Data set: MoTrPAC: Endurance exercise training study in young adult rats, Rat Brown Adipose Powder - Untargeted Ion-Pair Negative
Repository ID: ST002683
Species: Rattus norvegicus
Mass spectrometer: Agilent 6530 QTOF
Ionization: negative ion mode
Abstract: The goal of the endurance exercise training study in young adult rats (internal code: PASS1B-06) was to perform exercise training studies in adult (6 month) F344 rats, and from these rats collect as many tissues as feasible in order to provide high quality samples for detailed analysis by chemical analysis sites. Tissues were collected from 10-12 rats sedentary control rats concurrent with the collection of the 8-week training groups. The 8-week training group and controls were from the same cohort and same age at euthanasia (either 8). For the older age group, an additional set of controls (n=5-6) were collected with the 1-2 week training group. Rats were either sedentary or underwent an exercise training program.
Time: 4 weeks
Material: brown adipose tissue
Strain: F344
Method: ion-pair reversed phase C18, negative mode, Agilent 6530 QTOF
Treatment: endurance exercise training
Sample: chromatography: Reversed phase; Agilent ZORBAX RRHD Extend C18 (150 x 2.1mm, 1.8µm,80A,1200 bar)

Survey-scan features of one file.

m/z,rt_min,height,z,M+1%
282.941,4.41,2.9e3,1,28
325.009,4.41,2.8e3,-,-
342.983,4.41,2.8e3,-,-
300.953,4.42,2.7e3,-,-
165.006,4.44,1.0e4,-,-
197.032,4.44,8.5e3,-,-
267.938,4.44,3.6e3,-,-
282.960,4.44,2.4e3,-,-
373.025,4.44,2.3e3,-,-
341.002,4.49,2.4e3,-,-
365.136,4.51,4.3e3,1,21
480.984,4.54,3.8e3,-,-
434.951,4.54,2.6e3,-,-
416.980,4.56,2.5e3,-,-
605.911,4.57,2.4e3,-,-
492.946,4.57,2.3e3,-,-
234.976,4.59,1.1e4,-,-
392.965,4.59,4.0e3,-,-
529.925,4.59,3.9e3,-,-
556.970,4.59,2.9e3,1,37
498.984,4.59,2.6e3,-,-
381.009,4.61,4.3e3,-,-
398.982,4.61,4.3e3,-,-
474.968,4.61,3.9e3,-,-
429.950,4.61,3.7e3,-,-
516.955,4.61,2.7e3,-,-
232.870,4.61,2.7e3,-,-
456.995,4.61,2.3e3,-,-
374.993,4.62,4.1e3,-,-
511.952,4.62,3.7e3,-,-
423.000,4.62,2.6e3,-,-
598.959,4.62,2.2e3,-,-
580.025,4.66,2.7e3,-,-
322.061,4.67,9.9e3,-,-
99.926,4.67,3.8e3,-,-
337.927,4.67,3.3e3,-,-
552.977,4.67,2.8e3,-,-
328.078,4.67,2.5e3,-,-
246.075,4.69,1.0e4,-,-
340.034,4.69,7.1e3,1,16
404.064,4.69,6.8e3,1,17
532.177,4.69,5.1e3,1,42
422.037,4.69,4.8e3,1,34
360.163,4.69,4.4e3,-,-
173.102,4.69,4.3e3,-,-
524.087,4.69,4.1e3,1,45
124.008,4.69,3.7e3,-,-
280.012,4.69,2.8e3,-,-
303.990,4.69,2.5e3,-,-
454.997,4.69,2.5e3,-,-
482.995,4.69,2.5e3,-,-
541.206,4.69,2.4e3,-,-
509.030,4.69,2.2e3,-,-
337.026,4.71,1.1e4,1,31
427.119,4.71,8.2e3,1,27
500.001,4.71,7.9e3,-,-
445.092,4.71,6.6e3,1,34
509.122,4.71,5.5e3,1,27
451.114,4.71,4.1e3,-,-
478.050,4.71,4.1e3,1,41
550.148,4.71,4.0e3,-,-
614.180,4.71,3.8e3,-,-
419.029,4.71,3.7e3,1,33
504.039,4.71,3.7e3,1,34
502.105,4.71,3.0e3,-,-
503.007,4.71,3.0e3,-,-
632.152,4.71,2.8e3,-,-
433.135,4.71,2.8e3,-,-
470.976,4.71,2.7e3,-,-
547.140,4.71,2.7e3,-,-
486.067,4.71,2.7e3,-,-
552.144,4.71,2.3e3,-,-
582.012,4.71,2.3e3,-,-
538.193,4.71,2.2e3,-,-
398.093,4.71,2.2e3,-,-
527.094,4.72,4.5e3,1,38
372.993,4.72,4.0e3,-,-
103.921,4.72,3.9e3,-,-
394.943,4.72,3.8e3,-,-
173.962,4.72,3.3e3,-,-
498.021,4.72,3.1e3,-,-
501.022,4.72,3.0e3,-,-
609.099,4.72,2.9e3,-,-
485.036,4.72,2.9e3,-,-
334.920,4.72,2.5e3,-,-
585.010,4.72,2.4e3,-,-
512.984,4.72,2.3e3,-,-
263.996,4.72,2.3e3,-,-
295.014,4.72,2.3e3,-,-
505.000,4.72,2.2e3,-,-
495.015,4.74,2.7e3,-,-
199.852,4.74,2.3e3,-,-
492.944,4.81,2.3e3,-,-
232.870,4.82,3.2e3,-,-
455.995,4.87,2.9e3,-,-
556.972,4.89,2.6e3,-,-
652.179,4.91,2.6e3,-,-
447.922,4.92,4.9e3,1,28
367.915,4.92,3.7e3,-,-
657.947,4.92,2.2e3,-,-
383.114,4.94,6.4e3,1,30
997.190,4.94,3.7e3,1,46
660.054,4.94,3.5e3,-,-
412.934,4.94,2.5e3,-,-
975.207,4.96,9.9e3,1,40
645.089,4.96,6.3e3,1,27
603.041,4.96,4.2e3,-,-
410.939,4.96,3.0e3,-,-
600.032,4.96,2.3e3,-,-
569.103,4.97,1.2e4,1,21
118.925,4.97,3.8e3,-,-
627.018,4.97,3.0e3,1,45
585.073,4.97,2.8e3,-,-
1013.156,4.97,2.5e3,-,-
531.921,4.97,2.3e3,-,-
368.924,4.99,2.4e3,-,-
416.980,5.01,2.5e3,-,-
492.951,5.01,2.3e3,-,-
498.983,5.06,2.6e3,-,-
353.963,5.06,2.4e3,-,-
605.910,5.07,2.4e3,-,-
141.017,5.09,7.5e3,-,-
532.925,5.09,2.2e3,-,-
299.006,5.12,5.4e3,-,-
429.950,5.14,3.9e3,-,-
434.951,5.14,2.4e3,-,-
611.926,5.14,2.3e3,-,-
447.062,5.15,7.3e3,1,26
529.925,5.15,4.3e3,-,-
525.006,5.15,4.1e3,-,-
517.141,5.15,3.0e3,-,-
545.026,5.15,2.7e3,-,-
463.026,5.17,5.0e3,-,-
435.966,5.17,3.1e3,-,-
526.008,5.17,2.6e3,-,-
491.965,5.17,2.4e3,-,-
392.965,5.19,4.5e3,-,-
316.979,5.19,4.0e3,-,-
340.995,5.19,2.5e3,-,-
274.105,5.20,2.7e3,-,-
480.989,5.20,2.7e3,-,-
365.920,5.22,8.1e3,-,-
516.955,5.22,2.8e3,-,-
331.981,5.22,2.2e3,-,-
236.972,5.25,5.9e3,-,-
216.854,5.25,3.6e3,-,-
415.980,5.25,2.5e3,-,-
159.940,5.25,2.4e3,-,-
871.140,5.25,2.2e3,-,-
549.037,5.27,3.0e3,-,-
625.025,5.27,2.8e3,-,-
579.969,5.27,2.8e3,-,-
593.951,5.27,2.6e3,-,-
318.976,5.27,2.2e3,-,-
467.036,5.29,9.3e3,1,18
891.113,5.29,7.6e3,1,33
543.021,5.29,5.0e3,1,31
560.994,5.29,3.3e3,-,-
913.096,5.29,3.2e3,-,-
566.960,5.29,2.8e3,-,-
544.979,5.30,9.4e3,1,29
249.978,5.30,8.2e3,-,-
557.985,5.30,3.9e3,-,-
558.989,5.30,3.0e3,-,-
504.935,5.30,3.0e3,-,-
462.926,5.30,2.4e3,-,-
189.957,5.32,5.1e3,-,-
251.974,5.32,4.4e3,-,-
449.917,5.32,2.8e3,-,-
347.946,5.34,4.6e3,-,-
394.960,5.34,2.4e3,-,-
605.909,5.34,2.2e3,-,-
267.935,5.35,6.0e3,-,-
289.883,5.35,2.4e3,-,-
779.119,5.37,5.3e3,1,26
388.979,5.37,3.8e3,-,-
472.977,5.37,3.2e3,-,-
467.972,5.37,2.5e3,-,-
432.983,5.39,1.2e4,-,-
415.062,5.39,8.9e3,1,17
667.125,5.39,7.9e3,1,19
445.991,5.39,4.9e3,-,-
491.049,5.39,4.6e3,-,-
681.207,5.39,4.0e3,-,-
689.107,5.39,3.5e3,-,-
497.065,5.39,2.4e3,-,-
293.018,5.42,5.0e3,-,-
210.045,5.42,3.2e3,-,-
383.999,5.42,2.4e3,-,-
329.967,5.42,2.4e3,-,-
421.946,5.42,2.4e3,-,-
445.907,5.42,2.3e3,-,-
252.966,5.42,2.3e3,-,-
293.048,5.44,7.4e3,-,-
195.051,5.44,7.0e3,-,-
247.965,5.44,5.0e3,-,-
326.986,5.44,4.5e3,-,-
323.979,5.44,4.3e3,-,-
250.973,5.44,3.8e3,-,-
345.960,5.44,3.1e3,-,-
353.069,5.44,3.0e3,-,-
405.952,5.44,2.8e3,-,-
369.036,5.44,2.7e3,-,-
283.930,5.44,2.7e3,-,-
241.012,5.45,7.3e3,-,-
399.029,5.45,2.7e3,-,-
429.951,5.45,2.7e3,-,-
841.247,5.52,1.1e4,1,40
544.147,5.52,4.1e3,1,34
483.965,5.52,2.2e3,-,-
431.027,5.54,6.2e3,-,-
461.987,5.54,3.5e3,-,-
412.954,5.54,3.1e3,-,-
272.055,5.54,2.8e3,-,-
437.045,5.54,2.8e3,-,-
410.955,5.54,2.2e3,-,-
445.992,5.55,1.1e4,-,-
388.979,5.55,9.9e3,1,16
645.051,5.55,6.9e3,-,-
385.971,5.55,6.0e3,-,-
467.973,5.55,5.3e3,-,-
386.979,5.55,5.0e3,-,-
603.004,5.55,4.7e3,-,-
621.976,5.55,4.6e3,1,39
865.093,5.55,4.4e3,-,-
558.163,5.55,4.4e3,1,30
859.077,5.55,4.4e3,-,-
422.932,5.55,4.0e3,-,-
1115.291,5.55,3.8e3,1,45
453.010,5.55,3.5e3,-,-
651.067,5.55,3.1e3,-,-
668.991,5.55,3.1e3,-,-
541.117,5.55,2.9e3,-,-
370.968,5.55,2.9e3,-,-
605.000,5.55,2.5e3,-,-
470.983,5.55,2.5e3,-,-
443.890,5.55,2.3e3,-,-
543.960,5.55,2.3e3,-,-
667.035,5.55,2.2e3,-,-
371.007,5.57,7.2e3,-,-
403.981,5.57,5.3e3,-,-
560.178,5.57,5.1e3,1,28
576.173,5.57,3.1e3,1,48
421.938,5.57,2.8e3,-,-
624.984,5.57,2.7e3,-,-
405.976,5.57,2.6e3,-,-
832.207,5.57,2.4e3,-,-
407.955,5.57,2.3e3,-,-
355.960,5.57,2.2e3,-,-
232.976,5.59,4.7e3,-,-
465.065,5.59,4.5e3,-,-
442.073,5.59,2.2e3,-,-
517.975,5.60,5.3e3,-,-
469.037,5.60,4.3e3,-,-
362.292,5.60,3.1e3,-,-
433.178,5.62,2.5e3,-,-
303.953,5.64,8.7e3,-,-
202.928,5.64,2.9e3,-,-
479.915,5.64,2.7e3,-,-
146.046,5.64,2.6e3,-,-
201.958,5.64,2.2e3,-,-
290.945,5.64,2.2e3,-,-
417.948,5.65,9.7e3,1,22
449.974,5.65,9.3e3,-,-
363.974,5.65,8.4e3,1,19
595.938,5.65,7.2e3,1,39
399.939,5.65,5.3e3,-,-
402.946,5.65,4.5e3,-,-
342.925,5.65,4.1e3,-,-
499.953,5.65,4.0e3,-,-
288.950,5.65,3.6e3,-,-
317.969,5.65,3.5e3,-,-
330.999,5.65,3.5e3,-,-
424.928,5.65,3.4e3,-,-
239.035,5.65,3.3e3,-,-
365.036,5.65,3.1e3,-,-
444.939,5.65,2.6e3,-,-
385.960,5.65,2.3e3,-,-
112.988,5.67,9.1e3,-,-
100.934,5.67,5.5e3,-,-
369.008,5.67,5.4e3,1,16
175.024,5.67,4.3e3,-,-
145.014,5.67,4.3e3,-,-
189.004,5.67,4.0e3,-,-
384.973,5.67,3.7e3,-,-
308.987,5.67,3.2e3,-,-
324.094,5.67,3.1e3,-,-
191.019,5.67,2.7e3,-,-
677.938,5.67,2.6e3,-,-
575.938,5.67,2.3e3,-,-
444.994,5.67,2.3e3,-,-
344.921,5.67,2.3e3,-,-
255.012,5.67,2.2e3,-,-
99.009,5.69,1.1e4,-,-
496.025,5.69,1.1e4,-,-
498.021,5.69,5.3e3,-,-
111.009,5.69,4.7e3,-,-
270.979,5.69,3.8e3,-,-
57.036,5.69,3.7e3,-,-
593.949,5.69,3.0e3,-,-
181.012,5.69,2.7e3,-,-
521.961,5.69,2.6e3,1,32
85.030,5.69,2.6e3,-,-
286.950,5.69,2.4e3,-,-
352.981,5.69,2.3e3,-,-
380.030,5.70,1.0e4,1,27
366.015,5.70,7.3e3,-,-
124.008,5.70,6.0e3,-,-
689.018,5.70,5.7e3,1,43
525.044,5.70,4.6e3,1,31
575.020,5.70,4.3e3,-,-
669.017,5.70,4.0e3,1,37
782.096,5.70,3.9e3,-,-
509.032,5.70,3.7e3,-,-
509.965,5.70,3.5e3,-,-
367.015,5.70,3.2e3,-,-
1165.350,5.70,3.2e3,1,44
771.014,5.70,2.3e3,-,-
965.999,5.72,1.2e4,-,-
955.972,5.72,1.0e4,-,-
589.105,5.72,1.0e4,1,37
132.924,5.72,8.0e3,-,-
475.010,5.72,7.4e3,1,25
312.095,5.72,7.0e3,-,-
115.921,5.72,6.2e3,-,-
593.030,5.72,5.9e3,1,30
349.014,5.72,5.7e3,-,-
668.099,5.72,5.4e3,1,33
1122.957,5.72,5.3e3,-,-
397.032,5.72,5.2e3,-,-
434.991,5.72,4.0e3,-,-
957.969,5.72,4.0e3,-,-
597.031,5.72,3.9e3,-,-
462.033,5.72,3.2e3,-,-
424.078,5.72,3.1e3,-,-
107.037,5.72,3.0e3,-,-
437.047,5.72,2.8e3,-,-
413.002,5.72,2.7e3,-,-
639.018,5.72,2.5e3,-,-
671.107,5.72,2.5e3,-,-
584.102,5.72,2.4e3,-,-
563.034,5.72,2.4e3,-,-
762.057,5.72,2.3e3,-,-
744.085,5.72,2.3e3,-,-
481.030,5.72,2.3e3,1,47
141.017,5.74,1.1e4,-,-
302.066,5.74,1.0e4,1,15
521.046,5.74,7.9e3,1,28
399.028,5.74,7.5e3,1,26
464.033,5.74,4.7e3,1,35
557.010,5.74,3.9e3,-,-
554.984,5.74,3.9e3,-,-
436.944,5.74,2.9e3,-,-
510.972,5.74,2.6e3,-,-
552.982,5.74,2.2e3,-,-
481.949,5.75,4.3e3,-,-
374.995,5.75,2.2e3,-,-
130.945,5.77,8.8e3,-,-
471.105,5.79,2.4e3,-,-
447.923,5.80,2.8e3,-,-
365.920,5.84,5.0e3,1,24
310.072,5.84,2.6e3,-,-
196.028,5.84,2.4e3,-,-
103.921,5.85,3.6e3,-,-
228.946,5.85,3.2e3,-,-
263.994,5.85,3.0e3,-,-
243.930,5.85,2.4e3,-,-
134.895,5.85,2.2e3,-,-
234.976,5.87,5.7e3,-,-
321.964,5.87,3.8e3,-,-
401.058,5.87,3.4e3,1,21
500.126,5.89,3.4e3,-,-
119.036,5.89,2.9e3,-,-
308.100,5.90,1.2e4,-,-
554.150,5.90,1.0e4,-,-
102.977,5.90,1.0e4,-,-
437.072,5.90,6.5e3,-,-
437.975,5.92,7.4e3,-,-
465.971,5.92,6.7e3,-,-
185.013,5.92,4.4e3,-,-
391.970,5.92,4.1e3,-,-
591.177,5.92,4.0e3,-,-
171.007,5.92,2.3e3,-,-
419.069,5.92,2.3e3,-,-
209.031,5.94,1.1e4,1,11
343.022,5.94,1.0e4,-,-
129.020,5.94,9.3e3,-,-
419.965,5.94,8.4e3,-,-
87.010,5.94,8.0e3,-,-
103.004,5.94,7.1e3,-,-
462.980,5.94,7.1e3,-,-
560.957,5.94,5.0e3,-,-
447.960,5.94,4.6e3,1,26
674.899,5.94,3.9e3,-,-
57.036,5.94,3.6e3,-,-
302.056,5.94,3.6e3,-,-
689.864,5.94,3.4e3,-,-
314.021,5.94,3.0e3,-,-
689.154,5.94,2.7e3,-,-
300.023,5.94,2.7e3,-,-
